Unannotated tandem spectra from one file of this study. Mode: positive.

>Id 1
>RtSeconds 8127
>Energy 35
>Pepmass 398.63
m/z (Th)	Relative
291.95	181
307.90	425
310.45	204
320.96	211
321.92	384
322.95	473
323.88	235
325.30	208
326.62	183
327.50	260
338.06	716
339.03	260
340.16	333
341.87	311
353.64	363
355.04	333
355.89	230
356.96	637
370.88	263
373.94	171
374.74	396
380.06	818
380.98	418
382.96	1000
383.99	476
388.94	226
395.52	190
398.79	463

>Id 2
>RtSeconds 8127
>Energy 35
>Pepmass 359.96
m/z (Th)	Relative
233.71	196
243.15	207
243.88	293
261.95	185
270.00	181
270.99	175
284.00	205
285.26	289
286.03	350
287.17	159
287.87	497
288.91	284
289.91	231
298.92	212
300.15	611
302.10	298
303.99	323
315.12	182
315.87	768
317.22	433
318.00	311
319.02	360
332.08	168
335.99	203
336.90	1000
341.98	723
350.50	163
360.12	468

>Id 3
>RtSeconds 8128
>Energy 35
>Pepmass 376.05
m/z (Th)	Relative
205.09	120
244.95	152
248.12	223
258.01	201
262.13	143
262.89	120
270.05	135
285.88	122
288.14	345
301.81	221
303.16	147
303.87	352
312.07	211
316.06	689
318.15	301
319.15	251
320.05	121
329.53	126
330.60	162
331.94	563
332.91	392
333.84	204
334.89	258
347.89	460
352.69	607
357.96	1000
360.46	123
369.53	157

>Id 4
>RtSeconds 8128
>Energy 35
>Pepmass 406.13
m/z (Th)	Relative
260.40	219
262.19	326
276.00	188
278.22	183
285.99	210
315.90	737
316.77	727
317.99	259
319.07	267
329.95	391
331.99	235
333.33	750
334.66	616
346.06	994
347.04	173
348.17	572
361.68	597
362.49	702
363.91	274
364.96	488
378.02	547
382.67	827
386.19	243
387.47	250
388.10	1000
396.05	246
397.38	461
405.73	934

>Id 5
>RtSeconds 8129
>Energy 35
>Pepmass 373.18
m/z (Th)	Relative
258.81	49
260.03	43
299.01	31
302.11	32
302.95	38
313.14	46
328.95	38
332.03	35
349.76	40
355.04	96
357.01	1000
363.82	69
372.86	174

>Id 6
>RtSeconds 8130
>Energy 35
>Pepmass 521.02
m/z (Th)	Relative
221.27	33
281.03	325
282.05	438
283.11	83
298.69	774
299.78	713
300.75	102
416.09	64
503.52	273
504.15	1000
505.06	219

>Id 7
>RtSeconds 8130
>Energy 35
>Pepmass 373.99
m/z (Th)	Relative
187.02	126
245.98	91
257.86	94
258.72	81
259.95	120
261.00	94
300.01	148
300.92	133
301.92	306
303.66	129
313.22	130
314.23	156
318.15	133
328.82	92
329.87	258
331.43	223
332.36	121
333.02	196
347.79	96
350.20	262
350.82	586
355.28	171
356.02	424
357.10	1000
358.10	529
364.01	158
364.95	146
374.05	288

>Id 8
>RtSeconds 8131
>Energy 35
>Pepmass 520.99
m/z (Th)	Relative
281.20	348
282.09	268
283.03	43
298.04	40
298.78	547
299.85	527
300.90	61
415.40	34
416.22	54
502.99	84
504.03	1000
505.12	111

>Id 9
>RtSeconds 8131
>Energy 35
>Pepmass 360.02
m/z (Th)	Relative
215.88	284
225.91	220
228.13	185
244.08	640
261.81	209
269.97	329
273.93	241
285.25	243
286.11	493
287.32	252
288.05	309
288.96	273
290.00	291
297.89	237
299.06	227
299.98	429
301.61	219
302.27	226
303.85	397
315.96	952
316.85	236
317.91	281
318.97	562
333.58	281
334.91	190
336.75	1000
341.94	864
359.77	705

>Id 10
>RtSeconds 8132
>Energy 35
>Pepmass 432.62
m/z (Th)	Relative
208.93	89
211.01	103
304.01	334
315.73	73
319.04	94
320.00	95
321.01	1000
321.98	207
322.93	674
339.82	74
342.17	73
343.56	104
344.25	141
346.01	63
355.95	109
358.01	329
359.37	148
360.22	273
361.01	141
361.90	200
372.04	278
387.88	174
389.01	104
389.94	136
390.87	145
408.74	183
414.07	217
415.08	195

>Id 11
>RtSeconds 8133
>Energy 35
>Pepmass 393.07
m/z (Th)	Relative
148.79	1000
149.96	470
166.82	186
167.78	79
260.76	115
261.83	146
262.92	74
278.98	260
280.01	286
281.04	122
303.03	159
316.74	105
319.13	103
320.45	243
321.20	91
322.03	98
327.23	67
332.92	214
336.97	292
348.94	176
350.78	103
351.85	123
358.01	100
364.86	128
369.74	205
375.12	231
383.08	97
383.85	71

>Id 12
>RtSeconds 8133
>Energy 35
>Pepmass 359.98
m/z (Th)	Relative
244.03	690
246.17	369
269.74	279
271.01	487
272.08	214
285.22	236
286.01	696
287.13	219
287.93	647
288.94	360
289.99	395
296.02	234
300.06	755
301.25	533
302.22	221
303.57	261
304.18	241
315.89	1000
317.13	440
317.95	536
319.03	567
332.35	231
333.89	302
336.06	573
336.85	694
342.04	712
347.88	300
359.80	972

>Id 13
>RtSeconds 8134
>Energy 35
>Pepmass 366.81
m/z (Th)	Relative
246.99	167
249.05	195
288.28	199
292.06	166
293.89	345
295.01	216
303.95	182
305.55	379
307.13	199
307.96	191
310.12	150
312.68	171
321.23	303
322.04	324
322.91	327
324.61	165
325.26	296
338.90	162
340.65	148
342.22	203
343.02	154
343.65	249
347.18	187
347.99	1000
348.95	628
357.55	222
362.95	163
366.99	422

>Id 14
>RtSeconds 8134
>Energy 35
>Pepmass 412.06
m/z (Th)	Relative
292.95	117
296.13	83
305.75	82
320.12	119
321.98	189
322.84	177
336.09	166
337.09	104
338.09	231
340.18	149
348.11	109
349.81	138
350.73	139
352.10	387
353.94	108
354.93	173
367.71	1000
368.86	838
370.11	512
370.95	177
384.10	172
385.56	729
386.71	260
388.02	822
393.86	720
396.98	333
402.83	170
411.74	615

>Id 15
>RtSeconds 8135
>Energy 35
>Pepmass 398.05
m/z (Th)	Relative
266.24	136
269.63	154
279.09	232
281.97	138
308.13	174
310.27	843
321.45	160
322.23	137
323.19	191
324.00	173
325.96	140
329.19	237
338.05	709
339.02	235
339.97	362
340.93	230
342.23	216
354.10	278
355.36	406
356.09	794
356.99	318
369.80	149
373.97	1000
374.85	218
379.74	566
380.41	120
382.99	752
391.62	190

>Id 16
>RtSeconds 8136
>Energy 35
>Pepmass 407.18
m/z (Th)	Relative
190.76	136
288.73	81
316.94	433
317.97	1000
331.12	82
332.24	96
333.01	87
334.40	180
335.62	508
342.98	74
344.95	71
346.95	217
348.14	225
351.01	95
361.99	159
362.93	112
363.97	138
365.79	158
378.36	92
379.73	210
380.75	172
382.69	88
383.75	283
386.43	174
388.88	373
396.46	69
398.07	91
406.79	507

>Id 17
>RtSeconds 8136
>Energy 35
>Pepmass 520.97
m/z (Th)	Relative
281.11	269
281.99	326
283.14	45
298.69	563
299.84	563
300.80	49
416.14	66
502.94	63
504.05	1000
505.08	148

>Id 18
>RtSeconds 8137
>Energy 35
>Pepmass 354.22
m/z (Th)	Relative
148.83	89
176.85	92
226.94	87
235.86	170
262.03	202
263.94	365
275.52	85
279.77	299
283.04	98
284.22	126
294.03	306
309.31	306
310.25	214
310.98	98
312.15	208
312.91	259
313.84	99
325.82	171
326.90	184
328.68	213
329.91	85
330.85	443
335.90	1000
337.06	106
338.94	132
343.67	115
344.73	368
351.17	88

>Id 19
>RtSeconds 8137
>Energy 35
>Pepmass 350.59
m/z (Th)	Relative
191.88	176
233.84	235
260.10	177
261.95	220
272.98	177
273.88	259
275.08	488
276.14	260
279.08	185
288.09	183
290.03	413
290.98	213
291.94	175
292.86	134
293.90	184
305.12	146
305.94	555
307.03	298
307.78	242
308.94	490
321.84	229
322.89	243
326.14	190
326.83	1000
327.85	345
332.00	699
333.15	236
350.88	331

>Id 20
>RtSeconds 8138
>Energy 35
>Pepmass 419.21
m/z (Th)	Relative
199.07	412
205.02	250
274.56	268
293.27	464
302.90	382
329.07	340
329.78	333
332.83	266
342.89	410
344.22	451
345.22	578
346.81	721
347.81	399
348.75	327
358.71	545
363.78	280
366.07	363
375.05	476
375.97	409
377.89	972
390.91	784
392.92	884
393.77	359
394.97	470
395.82	544
400.88	1000
402.32	324
408.93	827

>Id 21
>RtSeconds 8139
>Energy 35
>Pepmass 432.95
m/z (Th)	Relative
208.96	106
210.90	182
288.59	42
304.07	134
306.12	42
310.23	44
318.89	153
320.85	1000
322.94	566
343.22	41
357.46	57
358.23	133
360.00	168
360.81	120
361.72	159
364.03	58
372.01	134
373.02	112
373.94	53
375.63	56
389.10	98
390.09	91
391.98	109
409.73	101
414.94	419
417.25	62
423.46	40
432.81	104

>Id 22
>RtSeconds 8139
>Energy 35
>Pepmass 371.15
m/z (Th)	Relative
128.94	31
355.01	1000
370.86	57

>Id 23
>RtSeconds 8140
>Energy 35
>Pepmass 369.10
m/z (Th)	Relative
148.90	138
278.94	176
281.01	249
281.84	209
294.87	251
298.15	233
298.89	438
308.62	116
309.32	126
312.01	111
324.18	105
324.90	597
326.27	160
327.02	704
328.12	437
340.88	144
341.76	107
342.79	254
344.81	289
345.88	1000
351.03	771
354.13	103
356.46	108
358.61	118
363.18	259
364.00	109
366.27	215
368.99	829

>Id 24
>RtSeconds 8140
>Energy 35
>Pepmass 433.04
m/z (Th)	Relative
208.78	92
210.88	236
303.96	83
318.46	78
319.14	144
320.26	175
320.90	1000
322.81	971
343.13	90
345.04	78
358.19	141
359.06	105
360.06	216
361.04	148
361.86	115
372.09	105
373.15	125
388.49	156
389.86	172
390.75	99
391.86	266
404.94	104
406.15	68
409.08	103
409.70	219
414.87	444
423.41	99
432.95	327

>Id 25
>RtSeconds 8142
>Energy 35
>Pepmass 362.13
m/z (Th)	Relative
217.99	124
244.21	131
245.09	113
245.95	260
249.94	184
257.82	125
272.10	192
285.81	240
287.98	332
288.94	147
289.82	261
290.76	147
302.02	469
304.29	288
305.69	189
316.87	153
317.95	1000
318.89	364
319.80	485
320.93	222
333.83	157
335.05	229
335.93	135
338.75	260
344.02	869
345.24	111
349.48	114
352.97	393

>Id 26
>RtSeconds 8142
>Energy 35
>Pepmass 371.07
m/z (Th)	Relative
347.47	63
352.85	49
355.11	1000
370.87	87

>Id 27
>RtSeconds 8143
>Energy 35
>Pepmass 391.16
m/z (Th)	Relative
148.90	1000
166.99	203
260.29	81
274.13	41
279.06	248
314.92	85
316.89	41
318.04	38
318.94	55
320.85	31
330.57	79
331.26	57
332.62	44
336.86	33
346.05	63
346.84	82
347.84	75
348.84	44
349.98	116
362.71	72
367.68	156
372.50	67
373.27	164
378.79	31
380.63	37
382.34	102
386.07	35
390.77	200

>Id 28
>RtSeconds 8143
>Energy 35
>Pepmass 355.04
m/z (Th)	Relative
264.75	36
267.15	237
268.94	92
284.90	1000
310.76	82
314.00	47
330.96	35
331.92	89
336.96	74
339.21	49
344.79	35
354.76	179

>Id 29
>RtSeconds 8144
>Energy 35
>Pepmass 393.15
m/z (Th)	Relative
148.79	1000
149.90	513
166.90	279
260.79	129
261.49	97
262.99	110
273.05	110
278.92	218
279.91	625
280.99	200
302.80	304
316.57	144
319.09	293
320.34	144
332.98	221
334.25	114
337.10	292
347.96	161
348.93	189
349.94	181
352.01	187
364.88	167
367.60	141
369.78	219
375.01	374
380.79	161
382.81	96
383.70	155

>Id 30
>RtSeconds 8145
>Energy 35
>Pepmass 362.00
m/z (Th)	Relative
221.82	129
245.03	349
245.90	178
273.35	182
287.94	255
289.94	263
291.12	123
295.66	110
296.54	108
297.84	112
299.95	117
300.96	127
302.20	465
304.09	476
306.32	179
317.09	231
317.95	1000
318.91	351
319.92	374
320.93	186
333.99	134
334.81	126
335.86	130
338.05	115
338.75	267
343.26	246
344.16	406
361.73	880

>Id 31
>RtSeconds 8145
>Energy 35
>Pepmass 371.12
m/z (Th)	Relative
347.73	37
352.97	46
355.10	1000
370.76	65

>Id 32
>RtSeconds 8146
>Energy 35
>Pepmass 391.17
m/z (Th)	Relative
148.95	1000
167.02	259
260.68	79
262.05	44
278.94	293
300.95	46
314.84	56
317.01	47
317.78	31
318.88	112
319.98	33
320.95	33
330.92	118
333.88	40
335.90	33
346.96	94
347.75	32
349.88	91
363.19	46
364.46	34
365.81	40
366.88	35
367.75	211
373.02	105
375.98	47
379.86	35
381.99	32
390.80	300

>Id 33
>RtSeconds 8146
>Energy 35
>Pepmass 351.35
m/z (Th)	Relative
234.22	109
259.29	93
260.98	110
262.88	94
272.97	251
274.96	502
276.74	380
277.96	112
278.86	117
281.90	132
290.00	149
290.93	198
291.82	97
293.07	167
306.96	388
307.87	330
308.77	159
309.90	560
313.10	98
322.82	487
324.17	173
325.11	130
327.04	120
327.70	1000
333.01	561
334.03	144
339.18	102
341.96	127

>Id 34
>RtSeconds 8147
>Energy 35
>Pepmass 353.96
m/z (Th)	Relative
148.85	97
165.31	71
177.07	166
222.10	94
233.94	76
236.05	125
237.48	133
263.91	416
279.98	225
282.06	118
283.16	396
289.97	110
292.11	105
294.01	412
309.79	511
311.01	117
312.02	250
312.89	297
327.17	130
328.83	101
330.52	695
333.52	95
335.24	341
335.95	1000
342.76	135
344.49	280
345.31	89
353.92	697

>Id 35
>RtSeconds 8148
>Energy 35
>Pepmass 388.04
m/z (Th)	Relative
231.14	165
244.08	156
259.14	233
259.99	269
261.97	169
271.10	259
272.20	282
299.20	160
314.12	172
315.03	315
316.13	652
316.93	235
327.08	167
328.07	587
332.02	175
343.94	368
346.10	213
346.97	309
359.98	188
364.29	322
364.98	541
369.14	361
370.09	788
371.27	281
378.11	463
378.99	217
385.50	220
387.81	1000

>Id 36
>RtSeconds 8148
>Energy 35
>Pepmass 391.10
m/z (Th)	Relative
148.86	1000
166.96	154
260.29	76
263.17	99
274.05	72
279.01	206
303.01	77
317.10	87
318.08	113
319.11	94
330.28	112
332.43	64
333.31	79
346.12	115
347.01	158
347.74	131
348.94	84
350.00	289
351.71	83
362.85	79
367.63	351
371.92	96
373.08	302
379.30	98
382.05	129
382.84	124
385.41	112
390.85	523

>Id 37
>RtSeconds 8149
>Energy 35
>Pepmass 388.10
m/z (Th)	Relative
253.27	178
255.91	169
259.59	283
261.93	345
271.16	159
271.88	261
300.01	282
311.95	429
314.09	285
314.99	183
316.01	902
318.02	206
324.28	182
328.16	627
329.06	157
330.34	372
344.02	600
345.82	593
346.88	587
359.66	218
361.87	229
363.93	341
364.73	934
369.93	923
371.22	267
376.03	168
378.96	396
387.88	1000

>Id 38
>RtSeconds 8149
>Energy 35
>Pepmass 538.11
m/z (Th)	Relative
221.18	30
281.19	341
282.11	304
283.12	150
298.22	64
298.86	486
299.91	401
300.81	183
416.06	73
417.18	52
519.34	93
519.95	1000
521.04	505

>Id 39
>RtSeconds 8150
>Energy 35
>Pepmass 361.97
m/z (Th)	Relative
221.71	152
245.18	267
246.04	473
271.33	190
287.46	243
288.14	289
289.19	243
289.95	413
301.17	217
302.15	368
303.17	155
304.02	404
316.16	235
317.08	351
317.90	1000
318.96	633
319.87	351
320.88	254
333.94	396
335.93	260
338.04	230
338.78	253
343.28	170
343.98	453
347.40	181
352.77	207
353.91	277
361.84	650

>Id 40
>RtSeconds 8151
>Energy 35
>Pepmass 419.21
m/z (Th)	Relative
274.92	168
291.30	160
311.06	146
328.98	229
329.97	180
331.93	182
340.79	248
344.98	254
345.99	162
346.71	242
347.50	182
359.86	181
360.87	218
374.95	644
376.05	238
376.83	216
377.96	574
390.83	343
392.00	174
395.76	381
398.79	356
400.79	750
401.52	470
403.18	167
404.41	177
406.93	292
409.22	186
418.85	1000

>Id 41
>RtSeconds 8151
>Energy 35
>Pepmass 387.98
m/z (Th)	Relative
253.18	279
254.20	182
257.99	191
258.96	245
260.25	212
268.40	270
270.37	256
271.07	410
271.95	214
311.21	208
312.08	226
315.88	962
317.09	258
327.00	226
328.13	774
330.27	177
343.11	221
343.90	518
345.83	461
347.05	610
361.71	385
364.17	245
364.82	818
369.22	259
370.07	771
371.24	264
378.32	322
387.73	1000

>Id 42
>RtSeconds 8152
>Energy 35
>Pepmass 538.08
m/z (Th)	Relative
281.16	293
282.10	209
283.09	136
298.71	437
299.88	359
300.85	169
416.04	59
417.16	44
519.90	1000
521.06	455

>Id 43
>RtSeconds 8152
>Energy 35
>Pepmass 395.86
m/z (Th)	Relative
149.04	136
177.06	107
274.94	75
277.94	780
306.03	171
307.97	83
318.93	144
321.77	1000
323.21	92
334.94	83
336.12	125
338.04	67
339.12	414
339.85	757
350.11	100
351.53	119
354.10	587
354.94	107
368.08	69
369.21	71
369.85	72
372.08	142
377.15	161
378.01	174
380.73	108
386.16	127
387.65	97
395.75	281

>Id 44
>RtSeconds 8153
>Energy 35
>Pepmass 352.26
m/z (Th)	Relative
235.75	144
261.90	154
273.87	141
275.96	82
277.76	216
279.94	71
281.47	116
282.24	1000
289.94	84
290.81	82
292.09	218
293.84	158
296.39	113
307.87	399
308.94	88
309.65	179
310.98	301
323.83	156
324.86	91
325.82	158
326.97	103
328.75	358
333.94	780
337.24	93
340.23	70
342.84	120
343.52	78
352.14	282

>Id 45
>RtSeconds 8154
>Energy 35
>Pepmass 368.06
m/z (Th)	Relative
148.95	361
176.97	648
245.81	140
249.94	658
251.35	247
277.78	204
279.92	258
293.47	279
294.09	366
295.57	308
297.53	437
308.20	267
311.21	234
312.06	251
323.75	318
324.73	228
326.05	464
326.77	429
339.26	144
344.76	565
347.33	138
349.81	912
350.82	211
358.67	333
361.46	391
362.60	276
365.60	168
367.72	1000

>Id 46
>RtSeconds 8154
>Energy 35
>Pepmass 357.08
m/z (Th)	Relative
226.90	71
268.34	56
269.22	343
271.11	155
278.96	52
279.96	56
283.03	126
284.79	220
286.23	399
286.98	1000
294.92	51
296.49	68
297.23	130
301.10	97
312.94	167
313.95	53
315.03	64
316.18	126
329.04	73
330.68	107
333.77	342
335.09	52
337.14	78
338.99	289
342.33	67
347.80	119
351.03	60
356.71	750

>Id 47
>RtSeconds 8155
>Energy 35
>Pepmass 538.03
m/z (Th)	Relative
281.16	323
282.06	255
283.13	151
298.73	448
299.87	397
300.86	191
416.05	68
417.08	59
519.91	1000
521.03	439

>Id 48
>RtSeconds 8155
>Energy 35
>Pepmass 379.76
m/z (Th)	Relative
234.04	123
261.80	120
262.99	136
267.14	313
273.93	120
289.86	301
291.46	234
305.97	118
306.91	133
307.93	286
319.91	244
321.17	160
323.07	1000
324.01	128
334.34	124
334.97	248
335.91	500
337.11	158
338.05	315
351.16	199
351.97	185
353.50	127
355.85	323
356.86	232
361.16	400
361.98	244
370.55	251
379.97	395

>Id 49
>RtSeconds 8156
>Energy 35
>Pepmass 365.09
m/z (Th)	Relative
185.14	372
212.96	1000
244.25	42
245.04	86
258.80	43
274.97	98
281.22	69
288.33	367
290.79	86
292.83	94
293.91	43
304.28	45
305.11	82
306.12	128
307.26	47
319.89	177
321.07	297
321.92	69
324.09	74
336.82	120
338.77	85
339.87	50
341.81	183
347.06	176
352.75	50
355.80	56
362.43	80
364.86	291

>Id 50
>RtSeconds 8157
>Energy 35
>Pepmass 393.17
m/z (Th)	Relative
148.82	1000
149.87	319
167.00	309
249.00	171
260.93	244
278.94	199
280.08	351
281.05	251
302.88	525
316.92	211
318.74	472
320.38	430
321.91	221
333.02	515
334.15	257
337.13	640
348.92	233
349.85	200
351.97	274
364.03	167
364.96	206
368.97	157
369.81	385
374.97	656
381.12	174
383.63	430
386.89	199
393.41	213

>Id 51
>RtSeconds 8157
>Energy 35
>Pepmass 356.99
m/z (Th)	Relative
267.00	162
267.90	162
269.09	369
269.91	95
271.06	92
280.69	65
282.92	125
284.90	359
285.89	547
286.89	1000
296.64	130
297.46	62
298.16	66
299.44	63
301.38	73
312.97	97
314.78	82
316.08	93
322.00	68
328.71	55
330.83	61
333.83	114
336.66	52
338.91	154
339.56	214
341.28	90
351.58	57
356.83	766
